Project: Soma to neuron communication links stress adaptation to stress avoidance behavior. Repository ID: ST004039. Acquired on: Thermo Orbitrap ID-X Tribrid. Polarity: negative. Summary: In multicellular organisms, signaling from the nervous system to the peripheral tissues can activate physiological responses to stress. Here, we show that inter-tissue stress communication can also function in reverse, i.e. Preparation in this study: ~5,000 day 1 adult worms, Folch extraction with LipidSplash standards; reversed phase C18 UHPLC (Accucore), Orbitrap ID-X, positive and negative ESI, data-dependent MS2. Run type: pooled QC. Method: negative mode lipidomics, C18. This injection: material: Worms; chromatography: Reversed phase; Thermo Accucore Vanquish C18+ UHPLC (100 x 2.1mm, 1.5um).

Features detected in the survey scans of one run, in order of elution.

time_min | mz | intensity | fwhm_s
7.95 | 737.4628 | 1.2e5 | 9
7.95 | 762.5065 | 1.1e5 | 15
7.95 | 849.5468 | 1.1e5 | 14
7.95 | 575.3071 | 9.7e4 | 29
7.95 | 297.2069 | 8.2e4 | 190
7.95 | 385.2955 | 6.1e4 | 116
7.95 | 591.3384 | 5.5e4 | 430
7.95 | 557.3327 | 4.8e4 | 29
7.95 | 409.2954 | 4.8e4 | 27
7.95 | 467.3372 | 4.5e4 | 26
7.95 | 376.2054 | 4.3e4 | 113
7.98 | 461.2388 | 2.0e5 | 602
7.98 | 812.5219 | 1.4e5 | 8
7.98 | 340.2933 | 7.0e4 | 401
7.98 | 499.3635 | 6.4e4 | 8
7.98 | 353.3057 | 4.9e4 | 128
7.98 | 731.5087 | 4.4e4 | 6
7.98 | 543.3534 | 4.3e4 | 11
8.00 | 533.2964 | 1.2e5 | 110
8.00 | 862.6139 | 9.3e4 | 11
8.00 | 575.3433 | 6.1e4 | 253
8.03 | 848.5434 | 2.1e5 | 14
8.03 | 403.2333 | 1.5e5 | 430
8.03 | 507.4778 | 1.3e5 | 20
8.03 | 696.4594 | 1.0e5 | 8
8.03 | 397.1863 | 8.5e4 | 372
8.03 | 664.2918 | 7.0e4 | 6
8.03 | 425.2904 | 6.7e4 | 422
8.03 | 295.2277 | 6.7e4 | 661
8.03 | 418.2159 | 6.5e4 | 407
8.03 | 397.2955 | 6.2e4 | 387
8.03 | 409.3319 | 4.8e4 | 38
8.03 | 497.3841 | 4.7e4 | 11
8.03 | 537.4882 | 4.4e4 | 9
8.03 | 383.3162 | 4.4e4 | 52
8.03 | 617.3897 | 4.3e4 | 8
8.03 | 292.0249 | 4.3e4 | 93
8.03 | 513.3064 | 4.3e4 | 90
8.03 | 603.3386 | 4.3e4 | 14
8.05 | 477.2701 | 1.4e5 | 324
8.05 | 415.2697 | 6.2e4 | 79
8.05 | 420.2316 | 5.4e4 | 142
8.05 | 551.2706 | 5.3e4 | 75
8.05 | 381.3005 | 4.6e4 | 24
8.08 | 794.4966 | 3.7e5 | 8
8.08 | 774.5280 | 3.1e5 | 15
8.08 | 315.1811 | 1.5e5 | 656
8.08 | 442.3897 | 7.2e4 | 6
8.10 | 439.3788 | 3.2e5 | 8
8.10 | 810.5278 | 1.3e5 | 11
8.10 | 455.3374 | 6.1e4 | 94
8.10 | 311.1134 | 5.8e4 | 107
8.10 | 404.2002 | 5.3e4 | 168
8.10 | 605.3174 | 4.4e4 | 20
8.10 | 446.2109 | 4.3e4 | 12
8.13 | 906.5461 | 2.1e5 | 11
8.13 | 772.4910 | 4.9e4 | 8
8.15 | 397.3683 | 3.7e5 | 14
8.15 | 784.4912 | 3.1e5 | 8
8.15 | 734.4754 | 2.8e5 | 8
8.15 | 393.2982 | 2.2e5 | 8
8.15 | 261.1705 | 6.1e4 | 181
8.15 | 337.2361 | 5.1e4 | 43
8.18 | 763.5598 | 1.1e5 | 8
8.18 | 684.4599 | 1.0e5 | 9
8.18 | 894.5464 | 6.4e4 | 8
8.18 | 309.2797 | 4.4e4 | 17
8.25 | 777.4701 | 3.6e5 | 8
8.25 | 841.5685 | 7.6e4 | 12
8.25 | 853.5682 | 5.9e4 | 12
8.25 | 305.1240 | 5.0e4 | 82
8.25 | 780.5176 | 4.3e4 | 9
8.28 | 439.4152 | 2.9e5 | 11
8.28 | 722.4758 | 1.6e5 | 8
8.28 | 895.5312 | 8.4e4 | 9
8.28 | 758.5329 | 6.2e4 | 18
8.28 | 345.1186 | 4.4e4 | 23
8.31 | 821.5887 | 2.3e5 | 8
8.31 | 920.5620 | 1.4e5 | 11
8.31 | 769.5013 | 7.5e4 | 6
8.31 | 710.4758 | 6.2e4 | 8
8.31 | 882.5465 | 6.1e4 | 9
8.31 | 758.4969 | 5.8e4 | 8
8.31 | 766.5019 | 5.4e4 | 6
8.31 | 933.5655 | 5.2e4 | 12
8.33 | 759.5982 | 2.0e5 | 8
8.33 | 778.5017 | 1.8e5 | 8
8.33 | 672.4603 | 7.4e4 | 6
8.38 | 781.5015 | 1.0e5 | 8
8.38 | 415.1604 | 4.7e4 | 94
8.38 | 520.2842 | 4.3e4 | 9
8.38 | 290.1325 | 4.2e4 | 47
8.41 | 707.4649 | 1.4e5 | 8
8.41 | 876.5748 | 1.3e5 | 9
8.41 | 559.2756 | 5.9e4 | 163
8.43 | 750.5069 | 3.7e5 | 9
8.43 | 577.2326 | 2.1e5 | 9
8.43 | 415.1969 | 1.7e5 | 506
8.43 | 578.2345 | 1.3e5 | 8
8.43 | 260.1218 | 1.2e5 | 428
8.43 | 385.2227 | 1.0e5 | 431
8.43 | 891.5497 | 6.1e4 | 14
8.43 | 792.5175 | 5.8e4 | 9
8.43 | 543.3171 | 4.2e4 | 15
8.46 | 970.5773 | 2.9e5 | 14
8.46 | 684.4601 | 2.5e5 | 9
8.46 | 637.2537 | 1.5e5 | 8
8.46 | 409.2954 | 6.1e4 | 14
8.46 | 782.3708 | 6.0e4 | 9
8.46 | 573.3276 | 5.6e4 | 14
8.46 | 483.3686 | 5.1e4 | 94
8.48 | 313.0783 | 3.8e5 | 9
8.48 | 762.5280 | 2.9e5 | 12
8.48 | 297.0469 | 1.3e5 | 9
8.48 | 864.5305 | 5.3e4 | 9
8.48 | 446.2473 | 4.3e4 | 52
8.51 | 758.5332 | 1.5e5 | 11
8.51 | 874.5589 | 1.1e5 | 14
8.51 | 314.0773 | 6.3e4 | 8
8.53 | 337.3110 | 7.2e4 | 9
8.53 | 795.5170 | 7.1e4 | 6
8.56 | 883.5306 | 1.4e5 | 8
8.56 | 367.3577 | 8.7e4 | 41
8.58 | 786.5067 | 7.9e4 | 6
8.58 | 396.2176 | 5.3e4 | 6
8.61 | 672.4600 | 1.7e5 | 11
8.61 | 648.4451 | 8.2e4 | 9
8.61 | 882.5466 | 7.5e4 | 8
8.61 | 758.4998 | 7.4e4 | 12
8.61 | 289.0927 | 5.6e4 | 81
8.61 | 842.4939 | 5.4e4 | 8
8.61 | 563.2707 | 4.4e4 | 11
8.64 | 796.5124 | 1.2e5 | 12
8.64 | 631.4361 | 5.6e4 | 6
8.66 | 557.3691 | 4.6e4 | 12
8.66 | 371.1342 | 4.4e4 | 50
8.69 | 839.4398 | 1.4e5 | 12
8.69 | 721.4800 | 9.8e4 | 11
8.69 | 757.5015 | 8.0e4 | 9
8.71 | 314.0097 | 7.5e4 | 46
8.74 | 840.5654 | 3.9e5 | 23
8.74 | 921.5651 | 9.4e4 | 9
8.74 | 551.2705 | 4.9e4 | 8
8.79 | 501.2701 | 1.2e5 | 100
8.79 | 859.5322 | 9.3e4 | 6
8.79 | 457.2802 | 8.4e4 | 61
8.79 | 281.1393 | 7.9e4 | 472
8.79 | 719.4861 | 7.4e4 | 14
8.79 | 411.2020 | 6.0e4 | 271
8.79 | 947.5808 | 5.9e4 | 9
8.79 | 443.3010 | 5.7e4 | 187
8.79 | 759.4965 | 5.1e4 | 18
8.79 | 533.3327 | 5.0e4 | 27
8.81 | 577.2326 | 2.5e5 | 12
8.81 | 637.2537 | 2.0e5 | 12
8.81 | 439.2696 | 5.5e4 | 17
8.81 | 281.1029 | 5.3e4 | 23
8.81 | 447.1868 | 5.1e4 | 55
8.81 | 479.2494 | 4.8e4 | 30
8.81 | 589.2862 | 4.8e4 | 69
8.81 | 509.2599 | 4.5e4 | 116
8.81 | 281.1756 | 4.4e4 | 50
8.81 | 577.3226 | 4.2e4 | 38
8.84 | 836.5434 | 2.1e5 | 11
8.84 | 319.1760 | 1.2e5 | 640
8.84 | 479.3738 | 1.0e5 | 26
8.84 | 519.3171 | 6.8e4 | 248
8.84 | 471.3324 | 6.0e4 | 38
8.84 | 645.2951 | 5.7e4 | 14
8.84 | 295.1549 | 5.0e4 | 69
8.84 | 254.2204 | 4.2e4 | 37
8.86 | 814.5379 | 2.2e5 | 9
8.86 | 776.5217 | 1.1e5 | 9
8.86 | 745.5016 | 8.2e4 | 8
8.86 | 401.2903 | 4.9e4 | 67
8.86 | 409.2954 | 4.8e4 | 20
8.86 | 261.1705 | 4.8e4 | 61
8.86 | 603.3382 | 4.4e4 | 17
8.89 | 932.5620 | 2.7e5 | 20
8.89 | 469.3894 | 1.7e5 | 9
8.89 | 473.3844 | 1.6e5 | 6
8.89 | 822.5280 | 1.1e5 | 12
8.89 | 470.3929 | 9.1e4 | 6
8.89 | 764.5225 | 7.3e4 | 24
8.89 | 455.2646 | 5.8e4 | 151
8.89 | 411.3839 | 5.3e4 | 11
8.89 | 497.3843 | 5.0e4 | 30
8.91 | 747.5651 | 3.8e5 | 9
8.91 | 760.5489 | 1.8e5 | 9
8.91 | 853.5339 | 7.7e4 | 18
8.91 | 726.5072 | 5.8e4 | 9
8.91 | 453.3582 | 4.3e4 | 24
8.94 | 337.2361 | 4.4e4 | 20
8.94 | 476.2580 | 4.2e4 | 29
8.97 | 722.4755 | 2.8e5 | 8
8.97 | 750.5281 | 2.3e5 | 8
8.97 | 870.5463 | 1.1e5 | 6
8.97 | 559.3120 | 6.4e4 | 90
8.99 | 862.5589 | 5.3e4 | 6
8.99 | 393.2125 | 5.1e4 | 73
